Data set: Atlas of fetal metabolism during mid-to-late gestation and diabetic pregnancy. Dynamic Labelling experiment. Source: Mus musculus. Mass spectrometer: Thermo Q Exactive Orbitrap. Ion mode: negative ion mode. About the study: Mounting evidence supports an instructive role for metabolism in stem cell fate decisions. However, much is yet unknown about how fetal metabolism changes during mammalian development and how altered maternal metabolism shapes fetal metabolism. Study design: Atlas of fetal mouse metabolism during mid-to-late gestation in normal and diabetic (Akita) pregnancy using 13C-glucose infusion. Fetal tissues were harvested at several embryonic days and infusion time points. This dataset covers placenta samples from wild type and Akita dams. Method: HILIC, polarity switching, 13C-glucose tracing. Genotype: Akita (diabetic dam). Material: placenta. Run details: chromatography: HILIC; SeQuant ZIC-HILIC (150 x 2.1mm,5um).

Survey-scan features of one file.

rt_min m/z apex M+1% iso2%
23.17 412.8840 1.6e4 - -
23.23 163.1111 1.0e5 - -
23.23 332.8993 3.2e4 - -
23.23 183.0799 2.2e4 - -
23.23 210.0791 1.1e4 - -
23.28 188.9283 1.9e4 - -
23.28 683.4359 1.4e4 - -
23.28 110.0707 1.1e4 - -
23.28 158.9869 9.6e3 - -
23.34 346.9123 1.8e4 - -
23.34 172.9622 1.4e4 - -
23.34 789.3997 1.3e4 - -
23.34 140.9822 1.1e4 - -
23.34 199.9537 1.0e4 - -
23.40 162.9518 3.5e4 - -
23.40 873.3739 1.4e4 - -
23.40 739.2552 1.3e4 - -
23.40 932.6902 1.1e4 - -
23.40 185.9629 9.7e3 - -
23.46 120.9948 5.9e4 - -
23.46 133.9900 1.3e4 - -
23.51 878.2039 1.5e4 - -
23.51 166.0163 1.3e4 - -
23.51 246.8967 1.1e4 - -
23.57 754.0783 1.2e4 - -
23.57 79.8632 9.3e3 - -
23.63 180.0320 6.4e4 - -
23.63 152.0370 3.7e4 - -
23.63 141.9360 1.2e4 - -
23.63 548.8260 1.0e4 - -
23.63 108.0439 1.0e4 - -
23.69 125.0955 1.0e4 - -
23.69 763.2496 9.5e3 - -
23.69 313.1632 9.1e3 - -
23.80 508.8336 1.4e4 - -
23.80 340.2016 1.1e4 - -
23.80 142.9222 1.1e4 - -
23.80 116.9193 9.9e3 - -
23.86 133.0503 1.9e4 - -
23.86 211.1325 1.1e4 - -
23.86 337.3290 8.1e3 - -
23.92 403.0280 2.2e4 - -
23.92 405.0283 1.5e4 - -
23.92 96.9585 9.8e3 - -
23.92 878.7035 8.5e3 - -
23.92 126.0544 8.4e3 - -
23.98 735.8648 1.0e4 - -
23.98 466.9654 9.0e3 - -
24.04 172.1408 1.3e4 - -
24.04 147.0659 1.1e4 - -
24.04 693.7591 9.7e3 - -
24.04 162.0657 9.5e3 - -
24.04 138.0656 8.5e3 - -
24.10 141.0540 1.1e4 - -
24.15 122.9616 1.7e4 - -
24.15 111.0548 1.1e4 - -
24.15 108.0551 1.0e4 - -
24.15 193.0490 9.6e3 - -
24.15 159.1009 9.6e3 - -
24.15 131.9662 8.6e3 - -
24.15 654.7873 8.5e3 - -
24.15 138.9423 7.6e3 - -
24.21 169.1217 1.3e4 - -
24.21 224.0914 1.1e4 - -
24.21 241.0705 1.1e4 - -
24.21 375.8676 1.1e4 - -
24.21 96.9911 8.1e3 - -
24.32 100.9243 1.3e4 - -
24.32 248.9720 1.2e4 - -
24.32 125.0591 9.2e3 - -
24.38 155.0891 1.1e4 - -
24.44 219.1125 1.3e4 - -
24.44 294.9195 1.1e4 - -
24.44 341.1774 1.0e4 - -
24.44 225.0753 8.8e3 - -
24.44 215.1637 7.4e3 - -
24.50 282.2506 1.4e4 - -
24.50 187.1323 8.5e3 - -
24.56 94.9822 1.6e4 - -
24.56 188.9462 1.6e4 - -
24.56 210.1121 1.3e4 - -
24.56 746.7414 1.0e4 - -
24.56 266.1501 9.3e3 - -
24.56 122.0312 8.7e3 - -
24.56 253.0853 8.7e3 - -
24.56 587.7947 8.2e3 - -
24.56 316.1384 7.9e3 - -
24.62 108.0201 1.4e4 - -
24.62 298.1547 9.3e3 - -
24.62 196.0964 8.9e3 - -
24.67 330.1696 1.2e4 - -
24.67 668.7616 1.0e4 - -
24.73 113.0227 8.2e3 - -
24.73 858.7092 8.2e3 - -
24.85 327.1787 1.0e4 - -
24.85 153.0904 9.1e3 - -
24.85 194.0806 9.1e3 - -
24.85 163.0383 7.9e3 - -
24.91 355.8712 1.2e4 - -
24.91 257.2382 1.0e4 - -
24.91 85.0028 1.0e4 - -
24.91 178.9324 8.4e3 - -
24.91 325.1543 7.1e3 - -
24.97 188.9286 1.9e4 - -
24.97 873.7093 1.0e4 - -
24.97 105.0541 9.7e3 - -
24.97 221.1168 9.3e3 - -
24.97 147.9610 8.0e3 - -
25.02 90.9898 1.1e4 - -
25.02 215.0911 1.1e4 - -
25.02 181.0854 9.1e3 - -
25.02 801.8365 8.8e3 - -
25.02 100.9875 8.6e3 - -
25.14 122.0344 1.2e4 - -
25.14 673.7625 1.1e4 - -
25.14 922.1958 1.1e4 - -
25.14 127.0384 1.0e4 - -
25.14 158.9869 7.8e3 - -
25.19 122.9623 1.7e4 - -
25.19 166.0469 1.1e4 - -
25.19 125.0955 1.1e4 - -
25.19 159.1010 1.1e4 - -
25.19 315.0536 9.9e3 - -
25.19 306.9711 7.9e3 - -
25.25 902.1994 1.3e4 - -
25.31 840.6972 1.3e4 - -
25.31 331.8921 1.3e4 - -
25.31 173.1167 1.3e4 - -
25.31 141.0540 1.0e4 - -
25.31 145.0854 9.3e3 - -
25.31 345.8994 8.8e3 - -
25.31 236.1234 8.6e3 - -
25.31 421.0173 7.5e3 - -
25.43 149.0591 1.1e4 - -
25.49 693.7588 1.3e4 - -
25.49 845.2193 1.2e4 - -
25.49 894.6976 8.5e3 - -
25.54 759.7538 1.1e4 - -
25.60 878.7042 1.7e4 - -
25.60 653.7897 1.1e4 - -
25.66 262.1437 1.2e4 - -
25.66 153.0904 1.1e4 - -
25.66 909.0299 1.1e4 - -
25.66 735.8648 1.1e4 - -
25.66 341.1774 9.3e3 - -
25.66 264.1592 9.1e3 - -
25.66 155.0333 8.8e3 - -
25.66 951.1837 8.6e3 - -
25.66 181.0854 8.5e3 - -
25.71 461.1577 1.5e4 - -
25.71 91.6373 1.5e4 - -
25.77 228.9411 2.9e4 - -
25.77 188.9286 2.3e4 - -
25.77 188.9464 2.0e4 - -
25.77 298.1548 1.1e4 - -
25.83 690.2719 1.7e4 - -
25.83 90.9898 1.4e4 - -
25.83 173.0441 1.3e4 - -
25.83 746.7423 1.2e4 - -
25.83 210.1121 1.0e4 - -
25.83 122.9720 9.7e3 - -
25.89 185.0439 1.2e4 - -
25.89 248.9720 1.1e4 - -
25.89 402.8822 1.0e4 - -
25.89 234.1565 8.5e3 - -
25.95 82.9731 4.6e4 - -
25.95 620.7805 1.3e4 - -
25.95 251.1639 9.3e3 - -
26.00 562.7963 1.2e4 - -
26.00 185.9630 1.2e4 - -
26.00 88.0388 1.2e4 - -
26.00 637.2897 1.1e4 - -
26.00 466.9659 1.0e4 - -
26.00 720.7624 1.0e4 - -
26.06 92.0239 1.5e4 - -
26.06 922.1961 9.3e3 - -
26.12 468.8529 1.1e4 - -
26.12 122.0338 9.4e3 - -
26.12 206.9383 8.6e3 - -
26.17 188.9464 2.2e4 - -
26.17 355.8711 1.4e4 - -
26.17 269.1019 1.4e4 - -
26.17 789.7347 1.2e4 - -
26.17 381.0249 1.1e4 - -
26.17 96.9911 1.0e4 - -
26.17 103.4114 9.8e3 - -
26.23 122.9623 1.9e4 - -
26.23 816.2321 1.4e4 - -
26.23 653.7894 1.2e4 - -
26.23 271.9364 1.2e4 - -
26.23 72.0076 1.2e4 - -
26.23 184.1076 9.5e3 - -
26.29 305.9183 1.4e4 - -
26.29 95.0235 1.2e4 - -
26.29 100.9243 1.1e4 - -
26.29 282.2508 1.0e4 - -
26.35 228.9421 3.6e4 - -
26.35 131.9662 1.5e4 - -
26.35 955.1809 1.3e4 - -
26.35 172.1408 1.2e4 - -
